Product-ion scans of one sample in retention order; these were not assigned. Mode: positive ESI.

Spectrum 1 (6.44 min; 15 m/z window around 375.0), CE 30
mz:57.071 ab:10; mz:69.071 ab:11; mz:73.047 ab:25; mz:75.027 ab:21; mz:81.070 ab:12;
mz:91.058 ab:100; mz:93.037 ab:63; mz:95.016 ab:12; mz:95.086 ab:17; mz:109.101 ab:10;
mz:268.978 ab:10; mz:285.010 ab:27; mz:286.009 ab:10; mz:355.069 ab:43; mz:356.070 ab:16;
mz:363.307 ab:18; mz:369.318 ab:12; mz:371.295 ab:11

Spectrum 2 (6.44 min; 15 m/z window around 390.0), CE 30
mz:57.071 ab:38; mz:67.055 ab:31; mz:69.071 ab:43; mz:71.086 ab:36; mz:81.070 ab:44;
mz:83.086 ab:31; mz:93.037 ab:78; mz:95.086 ab:46; mz:107.053 ab:51; mz:109.101 ab:45;
mz:123.117 ab:30; mz:149.023 ab:94; mz:167.055 ab:100; mz:169.034 ab:53; mz:195.123 ab:27;
mz:197.201 ab:29; mz:383.333 ab:37; mz:385.332 ab:68

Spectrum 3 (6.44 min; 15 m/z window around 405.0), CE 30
mz:57.071 ab:51; mz:69.071 ab:54; mz:71.086 ab:37; mz:81.070 ab:52; mz:83.086 ab:34;
mz:93.037 ab:100; mz:95.086 ab:84; mz:97.102 ab:34; mz:107.053 ab:76; mz:109.101 ab:49;
mz:123.117 ab:43; mz:167.055 ab:56; mz:169.034 ab:53; mz:171.014 ab:37; mz:183.051 ab:31;
mz:195.123 ab:31; mz:399.351 ab:70; mz:400.351 ab:44

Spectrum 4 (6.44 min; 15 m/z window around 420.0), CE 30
mz:57.071 ab:64; mz:69.070 ab:34; mz:71.086 ab:80; mz:75.027 ab:31; mz:81.070 ab:35;
mz:83.086 ab:24; mz:85.102 ab:43; mz:93.037 ab:100; mz:95.086 ab:35; mz:107.052 ab:31;
mz:109.102 ab:34; mz:119.086 ab:84; mz:149.023 ab:75; mz:167.055 ab:27; mz:171.014 ab:72;
mz:178.032 ab:24; mz:185.029 ab:48; mz:413.348 ab:23

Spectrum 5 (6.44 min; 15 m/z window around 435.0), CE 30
mz:57.071 ab:61; mz:69.071 ab:65; mz:71.086 ab:60; mz:80.948 ab:46; mz:81.070 ab:48;
mz:89.060 ab:88; mz:90.977 ab:53; mz:93.037 ab:82; mz:95.086 ab:85; mz:109.101 ab:77;
mz:123.117 ab:51; mz:164.984 ab:46; mz:167.056 ab:47; mz:169.035 ab:45; mz:171.014 ab:92;
mz:185.029 ab:100; mz:199.045 ab:58; mz:239.148 ab:90

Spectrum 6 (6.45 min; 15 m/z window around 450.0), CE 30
mz:57.071 ab:8; mz:89.060 ab:11; mz:93.037 ab:16; mz:95.086 ab:9; mz:98.060 ab:15;
mz:109.102 ab:7; mz:154.049 ab:11; mz:185.030 ab:11; mz:201.055 ab:8; mz:239.148 ab:9;
mz:267.065 ab:8; mz:321.075 ab:10; mz:410.123 ab:13; mz:428.134 ab:100; mz:429.137 ab:29;
mz:437.311 ab:8; mz:445.160 ab:72; mz:446.163 ab:23

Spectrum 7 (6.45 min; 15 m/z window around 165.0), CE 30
mz:51.941 ab:36; mz:72.045 ab:43; mz:72.938 ab:47; mz:81.070 ab:48; mz:89.071 ab:62;
mz:90.948 ab:82; mz:104.964 ab:100; mz:107.086 ab:43; mz:109.065 ab:70; mz:119.951 ab:37;
mz:122.974 ab:95; mz:123.080 ab:60; mz:132.959 ab:99; mz:149.023 ab:51; mz:150.969 ab:46;
mz:158.154 ab:41; mz:163.039 ab:83; mz:163.111 ab:77

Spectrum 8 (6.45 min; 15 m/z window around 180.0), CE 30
mz:51.941 ab:42; mz:67.936 ab:30; mz:81.070 ab:37; mz:95.086 ab:47; mz:102.948 ab:34;
mz:105.034 ab:47; mz:107.086 ab:34; mz:116.966 ab:33; mz:119.951 ab:38; mz:121.101 ab:38;
mz:123.080 ab:66; mz:130.982 ab:35; mz:132.959 ab:58; mz:149.023 ab:58; mz:150.951 ab:36;
mz:159.013 ab:100; mz:163.977 ab:55; mz:177.956 ab:42

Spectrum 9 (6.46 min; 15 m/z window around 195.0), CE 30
mz:55.055 ab:41; mz:57.071 ab:57; mz:67.055 ab:38; mz:69.071 ab:83; mz:74.097 ab:100;
mz:81.070 ab:70; mz:83.086 ab:40; mz:89.060 ab:54; mz:93.070 ab:46; mz:95.050 ab:41;
mz:95.086 ab:67; mz:107.086 ab:41; mz:109.101 ab:49; mz:121.101 ab:44; mz:139.112 ab:51;
mz:187.008 ab:43; mz:194.117 ab:60; mz:195.174 ab:45

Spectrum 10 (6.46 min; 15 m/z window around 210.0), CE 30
mz:57.071 ab:57; mz:69.071 ab:38; mz:81.070 ab:39; mz:83.086 ab:29; mz:93.070 ab:29;
mz:95.050 ab:44; mz:95.086 ab:47; mz:107.086 ab:32; mz:109.101 ab:32; mz:141.000 ab:66;
mz:149.023 ab:79; mz:158.027 ab:46; mz:160.916 ab:27; mz:171.014 ab:28; mz:186.968 ab:31;
mz:201.024 ab:54; mz:202.964 ab:100; mz:209.153 ab:39

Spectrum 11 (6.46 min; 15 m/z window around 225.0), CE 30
mz:53.039 ab:13; mz:57.071 ab:24; mz:67.055 ab:13; mz:69.071 ab:16; mz:71.086 ab:13;
mz:81.070 ab:19; mz:90.977 ab:100; mz:93.070 ab:26; mz:95.050 ab:27; mz:95.086 ab:20;
mz:107.086 ab:11; mz:109.102 ab:14; mz:141.000 ab:20; mz:165.055 ab:15; mz:215.040 ab:18;
mz:219.047 ab:20; mz:224.128 ab:40; mz:225.043 ab:69

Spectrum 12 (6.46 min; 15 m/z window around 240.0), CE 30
mz:57.071 ab:55; mz:58.066 ab:17; mz:67.055 ab:17; mz:69.071 ab:21; mz:71.086 ab:24;
mz:81.070 ab:28; mz:83.086 ab:17; mz:91.059 ab:13; mz:95.086 ab:33; mz:107.086 ab:14;
mz:109.101 ab:22; mz:121.101 ab:15; mz:223.063 ab:24; mz:226.893 ab:33; mz:235.169 ab:29;
mz:237.079 ab:100; mz:237.148 ab:15; mz:238.080 ab:22

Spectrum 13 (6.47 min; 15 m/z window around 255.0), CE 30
mz:51.941 ab:39; mz:55.055 ab:40; mz:57.071 ab:100; mz:67.055 ab:37; mz:69.071 ab:71;
mz:71.086 ab:45; mz:81.070 ab:77; mz:83.086 ab:52; mz:93.037 ab:29; mz:95.086 ab:75;
mz:107.086 ab:34; mz:109.101 ab:65; mz:121.101 ab:31; mz:209.117 ab:42; mz:218.868 ab:43;
mz:249.184 ab:78; mz:251.126 ab:35; mz:254.115 ab:29

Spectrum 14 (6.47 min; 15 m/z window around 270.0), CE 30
mz:51.941 ab:27; mz:55.055 ab:31; mz:57.071 ab:100; mz:67.055 ab:22; mz:69.071 ab:52;
mz:71.086 ab:50; mz:81.070 ab:44; mz:83.086 ab:49; mz:85.102 ab:26; mz:88.076 ab:26;
mz:93.070 ab:17; mz:95.086 ab:51; mz:97.101 ab:32; mz:109.101 ab:32; mz:121.101 ab:22;
mz:123.117 ab:23; mz:182.096 ab:16; mz:218.868 ab:53

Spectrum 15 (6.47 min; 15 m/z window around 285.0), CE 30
mz:55.055 ab:11; mz:57.071 ab:25; mz:67.055 ab:8; mz:69.071 ab:19; mz:71.086 ab:11;
mz:81.070 ab:15; mz:83.086 ab:16; mz:88.076 ab:13; mz:95.086 ab:19; mz:97.102 ab:12;
mz:109.101 ab:12; mz:121.101 ab:9; mz:149.023 ab:12; mz:218.868 ab:12; mz:282.278 ab:18;
mz:283.260 ab:12; mz:284.295 ab:100; mz:285.298 ab:21

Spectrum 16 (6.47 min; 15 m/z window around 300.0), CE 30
mz:55.055 ab:14; mz:56.965 ab:19; mz:57.071 ab:37; mz:69.071 ab:30; mz:71.086 ab:14;
mz:81.070 ab:24; mz:83.086 ab:19; mz:91.059 ab:15; mz:93.037 ab:29; mz:95.086 ab:30;
mz:107.086 ab:13; mz:109.102 ab:17; mz:121.101 ab:15; mz:123.116 ab:15; mz:218.868 ab:20;
mz:283.030 ab:23; mz:299.061 ab:100; mz:300.061 ab:27

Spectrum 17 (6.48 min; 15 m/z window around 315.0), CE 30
mz:57.071 ab:40; mz:59.032 ab:22; mz:61.011 ab:18; mz:69.071 ab:21; mz:71.086 ab:29;
mz:72.938 ab:19; mz:75.027 ab:34; mz:77.042 ab:71; mz:79.022 ab:23; mz:81.070 ab:19;
mz:83.086 ab:20; mz:90.948 ab:19; mz:91.058 ab:82; mz:93.037 ab:100; mz:95.086 ab:19;
mz:105.073 ab:25; mz:309.151 ab:25; mz:313.273 ab:67

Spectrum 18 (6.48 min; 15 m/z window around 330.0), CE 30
mz:59.032 ab:2; mz:62.990 ab:3; mz:69.070 ab:2; mz:75.027 ab:48; mz:76.026 ab:3;
mz:77.042 ab:2; mz:81.070 ab:2; mz:93.037 ab:100; mz:94.036 ab:4; mz:95.034 ab:4;
mz:95.086 ab:2; mz:107.052 ab:2; mz:111.047 ab:2; mz:115.057 ab:2; mz:325.292 ab:51;
mz:326.295 ab:14; mz:327.295 ab:4; mz:330.335 ab:2

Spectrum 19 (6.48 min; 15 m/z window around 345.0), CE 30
mz:57.071 ab:9; mz:59.032 ab:26; mz:61.011 ab:22; mz:69.070 ab:9; mz:73.047 ab:21;
mz:75.027 ab:44; mz:77.042 ab:58; mz:79.021 ab:11; mz:83.086 ab:9; mz:91.058 ab:56;
mz:93.037 ab:75; mz:97.102 ab:10; mz:105.073 ab:22; mz:119.089 ab:7; mz:329.177 ab:8;
mz:329.323 ab:100; mz:330.326 ab:25; mz:343.338 ab:12

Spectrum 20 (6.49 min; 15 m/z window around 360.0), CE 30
mz:55.055 ab:7; mz:57.071 ab:11; mz:67.055 ab:8; mz:69.071 ab:9; mz:71.086 ab:7;
mz:75.027 ab:25; mz:81.070 ab:9; mz:83.086 ab:9; mz:91.058 ab:7; mz:93.037 ab:100;
mz:95.086 ab:13; mz:107.052 ab:22; mz:109.101 ab:9; mz:266.982 ab:21; mz:323.276 ab:19;
mz:345.318 ab:14; mz:353.265 ab:30; mz:354.268 ab:9

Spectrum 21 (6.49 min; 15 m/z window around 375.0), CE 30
mz:57.071 ab:18; mz:67.055 ab:15; mz:69.070 ab:19; mz:73.047 ab:21; mz:75.027 ab:35;
mz:77.042 ab:15; mz:81.070 ab:24; mz:91.058 ab:87; mz:93.037 ab:100; mz:95.016 ab:21;
mz:95.086 ab:26; mz:285.010 ab:25; mz:329.177 ab:48; mz:347.187 ab:36; mz:355.069 ab:30;
mz:363.307 ab:24; mz:368.335 ab:14; mz:369.317 ab:24

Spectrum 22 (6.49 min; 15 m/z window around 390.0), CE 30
mz:57.071 ab:37; mz:67.055 ab:28; mz:69.071 ab:45; mz:71.086 ab:28; mz:81.070 ab:39;
mz:83.086 ab:29; mz:93.037 ab:77; mz:95.086 ab:51; mz:97.101 ab:23; mz:107.053 ab:49;
mz:109.101 ab:39; mz:123.117 ab:23; mz:149.023 ab:96; mz:167.055 ab:100; mz:169.034 ab:61;
mz:383.228 ab:22; mz:383.333 ab:25; mz:385.333 ab:51

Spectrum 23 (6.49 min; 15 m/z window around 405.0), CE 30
mz:57.071 ab:59; mz:67.055 ab:38; mz:69.071 ab:63; mz:71.086 ab:43; mz:75.027 ab:33;
mz:81.070 ab:47; mz:83.086 ab:41; mz:93.037 ab:100; mz:95.086 ab:69; mz:107.053 ab:81;
mz:109.101 ab:47; mz:156.998 ab:35; mz:167.055 ab:80; mz:169.035 ab:76; mz:171.014 ab:46;
mz:183.050 ab:41; mz:399.350 ab:83; mz:400.350 ab:45

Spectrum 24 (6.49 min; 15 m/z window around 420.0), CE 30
mz:57.071 ab:60; mz:69.071 ab:29; mz:71.086 ab:82; mz:75.027 ab:30; mz:81.070 ab:33;
mz:83.086 ab:27; mz:85.102 ab:47; mz:93.037 ab:100; mz:95.086 ab:36; mz:107.053 ab:30;
mz:109.101 ab:27; mz:119.086 ab:74; mz:149.023 ab:80; mz:167.055 ab:24; mz:171.014 ab:65;
mz:178.032 ab:24; mz:185.029 ab:56; mz:413.351 ab:22

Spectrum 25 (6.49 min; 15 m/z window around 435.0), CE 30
mz:57.071 ab:49; mz:67.055 ab:37; mz:69.071 ab:67; mz:81.070 ab:53; mz:89.060 ab:80;
mz:90.977 ab:69; mz:93.037 ab:81; mz:95.086 ab:64; mz:97.101 ab:42; mz:109.101 ab:68;
mz:167.055 ab:46; mz:169.035 ab:37; mz:171.014 ab:93; mz:185.029 ab:75; mz:199.045 ab:41;
mz:226.951 ab:100; mz:239.148 ab:81; mz:423.288 ab:41

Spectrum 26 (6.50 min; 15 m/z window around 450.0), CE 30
mz:75.027 ab:7; mz:89.060 ab:8; mz:93.037 ab:14; mz:95.086 ab:7; mz:98.060 ab:11;
mz:109.101 ab:8; mz:154.050 ab:11; mz:185.030 ab:7; mz:239.147 ab:7; mz:267.065 ab:9;
mz:321.074 ab:8; mz:339.086 ab:7; mz:410.122 ab:10; mz:428.134 ab:100; mz:429.136 ab:28;
mz:437.308 ab:8; mz:445.160 ab:69; mz:446.163 ab:22

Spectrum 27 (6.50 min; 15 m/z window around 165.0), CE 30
mz:51.941 ab:41; mz:72.045 ab:45; mz:72.938 ab:42; mz:81.070 ab:63; mz:89.071 ab:56;
mz:90.948 ab:72; mz:104.964 ab:83; mz:107.086 ab:49; mz:109.065 ab:86; mz:119.951 ab:40;
mz:122.974 ab:78; mz:123.080 ab:67; mz:132.959 ab:100; mz:149.023 ab:47; mz:150.969 ab:38;
mz:158.154 ab:42; mz:163.039 ab:78; mz:163.111 ab:73

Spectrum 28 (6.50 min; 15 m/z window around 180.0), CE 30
mz:51.941 ab:45; mz:57.071 ab:32; mz:69.071 ab:28; mz:81.070 ab:34; mz:95.086 ab:48;
mz:102.948 ab:34; mz:105.034 ab:37; mz:116.966 ab:32; mz:119.951 ab:40; mz:121.101 ab:37;
mz:123.081 ab:64; mz:130.982 ab:34; mz:132.959 ab:69; mz:149.023 ab:49; mz:150.951 ab:31;
mz:159.013 ab:100; mz:163.977 ab:49; mz:177.956 ab:33

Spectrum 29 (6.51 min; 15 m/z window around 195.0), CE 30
mz:55.055 ab:39; mz:57.071 ab:66; mz:69.071 ab:97; mz:74.097 ab:100; mz:81.070 ab:69;
mz:83.086 ab:45; mz:89.060 ab:60; mz:93.070 ab:42; mz:95.049 ab:47; mz:95.086 ab:57;
mz:107.086 ab:46; mz:109.101 ab:49; mz:111.117 ab:46; mz:121.101 ab:48; mz:139.112 ab:54;
mz:187.009 ab:49; mz:194.117 ab:57; mz:195.174 ab:41

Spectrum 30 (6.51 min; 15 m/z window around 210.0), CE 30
mz:57.071 ab:55; mz:67.055 ab:26; mz:69.071 ab:32; mz:81.070 ab:44; mz:83.086 ab:31;
mz:95.050 ab:43; mz:95.086 ab:43; mz:107.086 ab:30; mz:109.102 ab:33; mz:121.101 ab:28;
mz:141.000 ab:65; mz:149.023 ab:75; mz:158.027 ab:40; mz:171.014 ab:32; mz:201.024 ab:54;
mz:202.964 ab:100; mz:209.116 ab:31; mz:209.153 ab:37

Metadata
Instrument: Thermo Q Exactive Orbitrap
Material: small molecule standard mixes
Method: positive ion mode, C18 reversed phase
Run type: standard
Run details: chromatography: Reversed phase; Thermo Hypersil GOLD aQ C18 (100 x 2.1mm,1.9um); pulldowngroup: standards; sample source: standards (STD)
Project: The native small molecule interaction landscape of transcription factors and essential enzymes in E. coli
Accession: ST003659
